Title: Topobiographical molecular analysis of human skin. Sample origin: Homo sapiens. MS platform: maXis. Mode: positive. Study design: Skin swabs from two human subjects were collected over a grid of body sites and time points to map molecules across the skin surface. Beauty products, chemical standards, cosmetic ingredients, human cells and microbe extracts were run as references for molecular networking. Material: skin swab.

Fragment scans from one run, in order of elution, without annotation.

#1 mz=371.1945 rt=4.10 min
93.072 102
102.049 85
105.072 179
117.068 102
135.118 89
141.106 102
143.082 89
145.053 102
145.099 183
147.074 118
147.113 93
149.060 106
161.130 215
175.145 81
190.170 102
191.142 81
199.148 130
213.165 260
215.177 142
237.127 85
255.211 999
256.215 158
258.070 85
273.222 244
298.121 97
342.137 93
353.179 613
354.176 126

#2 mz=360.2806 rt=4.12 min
97.065 132
103.039 144
105.033 181
131.088 114
144.011 114
144.100 114
163.075 999
164.075 132
227.053 114
243.094 120
283.198 138
306.274 138
325.208 120
346.135 169
346.199 78
358.263 307

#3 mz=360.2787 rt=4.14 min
105.034 395
144.107 364
148.122 198
162.025 354
163.074 999
164.077 260
164.105 260
216.069 260
284.195 146
287.254 198
289.009 219
297.216 260
301.203 177
321.083 239
346.210 260
358.257 614

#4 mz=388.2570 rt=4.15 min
94.032 79
105.071 58
119.082 70
123.120 58
133.101 58
143.104 67
167.067 73
177.126 64
184.102 73
203.129 67
214.118 73
215.129 73
243.081 61
243.149 58
259.208 58
305.057 58
307.734 61
311.221 67
314.216 82
317.222 61
349.926 61
353.171 122
367.117 61
372.259 82
380.200 73
386.290 999
386.391 61
388.252 416

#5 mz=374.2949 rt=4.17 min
97.105 86
135.111 64
147.074 58
155.109 82
177.163 61
181.154 58
185.119 49
186.150 104
195.174 58
205.112 86
211.158 95
212.176 61
213.185 58
218.804 76
270.974 76
297.199 49
297.284 58
298.212 52
315.108 61
318.889 58
341.942 70
345.178 70
372.273 89
372.374 70
374.292 999

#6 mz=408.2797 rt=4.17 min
96.997 357
97.067 375
107.096 375
131.089 375
136.924 392
144.095 339
145.104 357
157.106 339
198.237 464
199.084 410
206.878 446
229.167 999
237.114 357
247.128 339
253.190 375
263.160 375
267.113 392
271.200 392
275.083 339
330.944 375
331.186 357
333.256 357
335.925 482
349.197 410
356.251 446
364.843 464
404.810 339
406.215 500

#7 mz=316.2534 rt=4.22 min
85.038 59
95.082 59
105.032 108
133.108 59
142.073 65
149.060 792
150.060 148
155.141 77
156.146 65
173.153 62
185.072 59
207.107 62
213.174 68
232.993 65
249.104 77
257.175 999
257.230 71
258.098 65
258.173 59
259.246 62
283.051 65
313.072 65
314.195 114

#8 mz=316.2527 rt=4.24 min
149.060 61
155.143 44
257.175 290
258.179 30
316.249 999

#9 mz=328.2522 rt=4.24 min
123.116 25
125.134 22
145.106 28
155.106 20
162.026 25
167.140 83
168.137 25
177.088 17
185.148 40
208.937 22
226.218 29
228.001 22
233.030 22
246.191 21
269.173 327
270.179 48
271.176 18
285.278 42
300.202 31
304.298 22
313.244 21
326.246 26
328.249 999

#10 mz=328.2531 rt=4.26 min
167.142 187
185.151 107
226.217 209
227.216 64
269.174 999
270.179 122
285.278 52

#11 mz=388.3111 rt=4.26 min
103.054 47
122.024 47
123.118 35
149.058 35
219.098 41
249.179 41
265.086 41
278.162 39
310.196 37
311.221 35
312.218 39
335.932 47
337.238 43
338.111 37
339.144 26
352.930 41
357.133 39
386.289 618
388.307 999

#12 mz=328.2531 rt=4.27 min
85.904 59
97.099 68
107.044 68
111.116 65
123.116 54
130.047 57
137.131 76
147.074 57
149.128 57
152.017 68
167.142 153
182.115 88
185.156 204
226.219 164
229.996 57
249.255 74
253.137 59
269.175 999
270.175 187
271.180 59
275.156 59
276.153 65
284.086 76
285.276 102
286.286 93
294.095 59
303.286 91
312.246 57

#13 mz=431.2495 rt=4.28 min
101.026 72
109.097 76
110.090 69
115.100 72
119.084 83
129.070 163
133.085 80
133.103 83
145.099 138
146.106 80
147.115 69
159.115 76
161.132 76
173.129 123
193.139 105
197.136 83
221.075 72
227.290 87
235.129 80
249.079 80
252.113 83
255.210 999
256.210 109
257.141 80
271.190 69
321.138 90
391.101 105
397.209 80

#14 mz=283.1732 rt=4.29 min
97.063 55
105.067 67
107.050 999
108.053 229
113.093 70
115.057 58
121.066 55
136.044 78
145.102 61
147.081 148
151.111 75
181.125 75
189.128 452
190.131 84
201.185 58
210.105 58
213.130 58
214.989 61
231.088 58
233.145 61
240.238 72
247.244 67
258.081 72
261.135 78
263.236 58
264.164 64
266.259 58
283.169 191

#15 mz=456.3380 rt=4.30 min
151.023 52
165.123 55
175.110 61
193.958 61
196.063 66
196.093 55
211.040 58
218.272 66
231.076 52
291.149 61
339.198 52
356.187 63
401.242 61
409.187 63
410.373 55
437.211 55
454.318 50
454.366 55
456.332 999

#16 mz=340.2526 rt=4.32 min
105.033 119
109.105 46
123.114 42
129.079 44
151.148 48
153.092 53
163.074 211
179.145 46
238.215 42
242.115 42
278.124 66
281.172 413
282.176 114
289.178 42
301.699 46
313.931 64
328.255 50
337.118 42
338.106 143
338.227 33
340.248 999

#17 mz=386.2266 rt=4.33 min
107.055 87
107.089 95
110.974 146
123.123 87
128.015 95
145.998 91
153.033 87
163.145 87
170.033 91
171.067 91
183.070 174
201.079 201
240.109 95
241.074 83
255.162 87
258.075 87
260.119 174
270.068 107
278.127 150
285.095 158
326.137 87
343.160 122
344.093 95
345.195 170
363.202 312
364.207 197
365.211 83
384.273 999

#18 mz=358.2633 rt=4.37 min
99.056 109
105.033 557
119.069 120
141.096 104
144.097 115
145.104 109
155.143 186
162.112 131
163.075 999
164.081 120
185.080 120
215.168 87
237.093 136
238.156 109
240.232 218
241.173 115
260.117 87
278.131 196
279.128 104
289.182 120
323.224 109
343.212 115
351.956 109
355.890 120
356.286 104
356.367 115

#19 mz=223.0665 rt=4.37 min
97.994 266
115.004 202
123.014 202
125.034 202
137.005 234
142.978 223
147.115 234
151.030 234
153.063 244
157.024 213
160.969 276
162.968 244
164.984 202
166.959 213
178.968 383
180.975 244
183.989 234
185.096 287
191.003 553
192.006 213
192.083 244
194.998 319
196.976 617
198.994 234
207.032 999
208.038 531
209.011 500
223.064 882

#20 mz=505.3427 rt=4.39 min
102.066 851
164.921 740
168.108 814
176.920 740
177.113 888
199.117 925
203.101 740
207.101 740
209.080 777
217.090 962
233.124 814
261.116 814
262.116 999
322.142 740
325.104 777
445.213 555
448.907 851
449.783 777
459.359 814
471.855 740
485.439 962

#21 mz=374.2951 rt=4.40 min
103.039 42
107.077 42
119.084 42
121.099 45
147.043 40
148.060 40
195.173 38
212.889 51
213.159 51
221.119 42
243.236 45
270.143 47
276.946 49
297.195 38
298.210 40
312.109 40
315.229 87
325.066 45
339.249 47
357.242 40
372.230 51
374.292 999

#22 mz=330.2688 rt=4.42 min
105.036 186
129.067 101
149.021 112
149.059 664
150.057 117
155.108 149
167.143 165
169.160 319
172.051 112
185.156 122
187.168 106
191.106 128
198.063 117
221.119 101
223.068 112
242.183 112
259.061 101
260.118 128
261.116 106
269.175 213
271.189 999
272.192 271
278.122 133
311.224 181
312.291 138
314.270 143
315.091 106
328.244 393

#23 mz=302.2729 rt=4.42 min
93.072 107
95.089 119
113.061 76
123.067 76
146.097 84
163.027 80
200.052 80
207.121 80
215.097 92
220.215 80
234.218 76
236.236 358
237.093 84
240.087 88
247.025 123
260.115 76
262.158 80
264.106 76
264.232 100
265.231 111
266.248 999
267.126 76
267.251 215
268.072 103
275.080 76
278.125 88
284.257 163
300.195 139

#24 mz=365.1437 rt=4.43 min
111.076 851
121.103 814
135.085 999
159.071 888
221.992 814
243.095 851
247.059 703
265.082 777
283.165 703
315.712 851
324.867 777
363.207 703

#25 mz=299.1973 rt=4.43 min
103.077 66
108.086 54
124.987 54
130.052 48
136.076 64
140.099 45
183.121 48
183.176 54
211.072 52
212.991 48
226.211 50
234.221 107
236.238 173
239.231 48
248.242 93
249.217 70
257.244 77
264.230 95
264.707 54
265.244 50
266.247 999
275.265 54
276.091 54
278.125 77
278.149 48
281.053 111
284.255 148
297.233 48

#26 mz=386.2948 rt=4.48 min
85.026 34
91.056 30
120.084 26
144.097 32
145.053 54
166.164 25
181.171 25
183.178 20
184.180 23
189.162 36
191.100 30
207.176 22
219.169 25
220.186 30
225.183 18
242.075 27
243.159 23
284.257 27
287.905 30
327.217 47
341.208 27
351.217 22
384.271 28
386.290 999

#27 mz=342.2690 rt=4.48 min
98.059 48
105.033 55
111.116 40
163.076 369
164.080 29
181.164 34
226.216 191
243.178 40
262.135 40
267.210 40
283.189 313
284.196 36
285.199 46
291.265 40
309.151 40
322.292 44
337.235 40
337.709 44
340.249 172
342.265 999

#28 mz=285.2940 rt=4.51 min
135.121 54
191.177 49
240.231 999
241.235 247
242.235 41

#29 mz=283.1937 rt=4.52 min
128.082 42
137.130 42
149.131 42
175.113 47
199.169 89
203.146 44
211.076 71
240.232 999
241.235 101

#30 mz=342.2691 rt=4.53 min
105.033 56
144.099 54
163.075 95
163.149 54
181.157 140
199.170 153
240.231 197
241.236 49
283.190 999
284.193 155
285.195 48
340.247 84

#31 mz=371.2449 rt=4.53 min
105.069 422
126.025 555
148.125 688
227.134 510
234.233 555
243.215 422
253.130 444
255.928 422
279.224 533
298.152 510
302.991 466
313.044 488
315.225 444
321.094 444
329.199 999
330.966 621
335.218 444
357.242 422
369.292 422

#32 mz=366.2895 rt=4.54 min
117.090 301
125.096 265
145.108 265
153.090 229
155.109 265
156.074 169
157.124 999
157.997 289
158.128 217
175.134 337
193.149 313
215.166 397
233.063 301
239.964 265
243.088 241
270.120 277
283.125 241
323.206 229
325.204 253
327.182 289
349.149 229
349.256 939
350.261 445
364.254 361

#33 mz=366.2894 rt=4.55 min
99.082 149
115.076 94
117.090 83
126.052 243
157.123 999
158.121 69
175.136 69
178.117 63
199.069 69
215.163 109
220.156 63
233.175 66
240.235 109
241.234 123
262.213 589
263.215 140
264.219 89
273.204 89
307.272 426
308.279 117
309.218 97
311.203 63
314.008 77
321.284 129
333.143 69
349.258 467
350.261 132
355.264 63

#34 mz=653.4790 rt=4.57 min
76.973 62
101.114 59
124.079 73
126.051 70
147.096 56
155.096 59
158.072 70
165.089 56
179.001 59
188.108 81
233.123 79
240.232 281
241.231 62
307.265 95
307.336 67
312.186 65
338.102 59
345.181 56
363.219 59
365.131 59
365.275 999
366.278 480
602.340 62
610.320 65
643.788 81
651.453 59
651.488 62
651.626 112

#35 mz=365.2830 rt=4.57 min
157.123 150
215.164 44
240.230 168
262.216 46
307.268 73
349.258 999
350.261 213
351.261 53

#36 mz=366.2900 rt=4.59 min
99.077 81
115.072 199
117.090 154
123.043 85
126.047 89
128.111 85
157.018 81
157.122 999
158.125 134
158.885 81
175.131 154
215.161 175
240.231 81
241.231 97
243.098 89
252.191 93
262.212 138
275.050 97
297.174 93
307.273 167
309.270 93
321.250 102
331.030 77
349.148 85
349.200 81
349.258 800
350.258 203
351.260 134

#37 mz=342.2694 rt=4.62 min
144.100 19
181.159 95
199.170 73
240.232 135
241.234 22
283.190 424
284.194 63
285.203 39
342.264 999

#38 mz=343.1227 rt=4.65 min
105.033 145
127.074 49
148.018 48
163.074 404
164.079 70
181.024 48
181.157 95
194.011 44
199.173 60
207.133 44
240.232 999
241.236 203
264.966 46
270.231 42
281.078 42
283.192 274
285.210 70
286.209 40
309.077 51
317.892 49
317.931 40
328.143 46
329.102 59
343.118 688

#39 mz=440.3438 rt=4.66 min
107.084 485
144.102 515
149.099 697
162.101 606
195.139 575
215.120 666
237.090 575
331.197 636
337.916 545
364.102 575
364.248 636
385.118 636
422.276 636
422.317 999

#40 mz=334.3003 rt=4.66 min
105.033 878
122.926 288
145.106 409
149.061 969
150.067 454
151.070 348
165.120 318
223.027 454
228.947 348
239.047 348
261.183 288
265.141 288
278.178 333
287.035 379
291.207 318
299.269 515
314.054 303
316.281 726
329.279 288
332.319 741
334.298 999

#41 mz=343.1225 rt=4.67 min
93.066 42
105.035 156
106.038 92
121.031 43
144.099 51
153.017 43
163.073 691
164.077 161
181.010 58
196.058 42
198.092 56
215.172 52
239.076 42
240.232 999
241.237 204
245.060 45
256.072 65
281.078 49
282.092 65
283.191 414
284.065 71
284.195 100
285.076 71
285.204 98
328.094 128
343.118 954

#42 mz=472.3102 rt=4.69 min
130.079 81
132.096 120
146.094 100
195.112 77
201.165 73
227.123 123
243.153 93
306.209 69
312.109 73
316.280 77
338.263 62
401.269 73
414.155 96
414.287 62
415.305 96
426.272 54
431.224 73
435.321 77
453.242 50
454.245 135
472.305 999

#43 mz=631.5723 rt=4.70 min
124.081 164
133.085 144
146.093 59
155.099 55
159.106 53
168.102 55
177.112 124
190.118 97
194.144 57
212.127 55
221.143 57
248.884 57
250.250 101
251.258 81
255.152 53
260.237 95
263.259 75
277.172 55
278.247 77
280.263 259
281.267 176
287.167 55
298.272 215
299.272 69
316.284 999
317.290 274
318.287 69
623.868 55

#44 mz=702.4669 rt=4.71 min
113.059 51
117.092 106
133.073 51
133.087 62
155.098 51
163.070 51
168.112 55
229.809 77
238.221 51
250.250 71
252.912 51
260.236 58
263.744 51
270.846 55
280.261 204
281.260 62
282.270 51
288.296 51
298.274 202
299.334 55
313.663 58
316.285 999
317.290 321
349.223 58
375.842 62
389.979 55
487.263 58
538.315 58

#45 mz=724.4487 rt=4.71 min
124.080 51
133.086 111
155.094 51
163.116 49
164.097 55
177.108 95
178.112 49
190.118 49
199.133 58
201.106 81
212.136 62
228.800 51
232.122 60
243.140 53
250.260 49
274.171 67
286.965 53
337.067 49
390.231 55
396.231 55
397.246 49
409.163 999
410.167 351
447.223 55
513.658 49
519.596 55
642.820 53
663.357 58

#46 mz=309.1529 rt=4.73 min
105.068 435
107.048 474
115.056 397
118.036 320
119.048 435
128.063 564
133.063 666
137.060 461
147.044 999
148.052 384
161.057 435
162.069 615
178.078 589
179.083 986
185.096 423
186.105 307
189.074 320
203.103 359
207.091 307
212.083 307
213.094 307
215.109 474
224.079 384
229.089 884
235.076 628
255.097 333
267.138 320
277.121 679

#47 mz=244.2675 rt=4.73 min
95.085 365
97.990 396
147.050 349
164.028 381
175.089 349
176.970 301
182.096 396
194.108 333
210.073 412
211.846 381
226.254 301
227.200 999
228.202 317

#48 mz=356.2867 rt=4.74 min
112.038 66
129.076 63
144.102 132
154.107 73
163.080 84
164.918 73
195.174 358
213.185 233
226.095 66
248.097 73
254.211 59
254.244 56
255.254 77
279.932 70
295.214 84
297.170 70
297.204 999
298.205 320
299.209 59
317.031 115
354.252 84
354.292 56

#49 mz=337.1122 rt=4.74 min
138.099 388
175.147 313
203.105 358
221.086 403
257.977 283
283.171 999
286.099 328
302.178 328
302.223 283
314.071 313
318.275 313
335.120 343
335.204 343

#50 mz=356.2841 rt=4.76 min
121.068 65
123.045 62
143.111 78
144.103 118
163.070 52
167.175 95
168.115 65
178.996 62
195.174 153
213.183 170
221.151 62
253.747 75
254.246 163
255.245 75
261.158 69
295.197 104
297.206 999
298.208 118
299.205 127
307.082 72
309.039 65
314.068 88
322.263 69
323.128 62
347.194 69
354.262 114

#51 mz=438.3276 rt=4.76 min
95.050 33
102.070 40
107.081 38
115.055 32
117.070 32
117.969 38
121.062 43
129.076 37
131.090 40
144.092 38
165.120 35
199.151 33
232.181 32
277.224 72
278.213 27
282.934 48
310.159 33
348.176 38
358.144 37
379.246 28
380.240 30
390.183 35
394.156 33
399.109 32
435.285 37
436.080 32
436.282 38
438.322 999
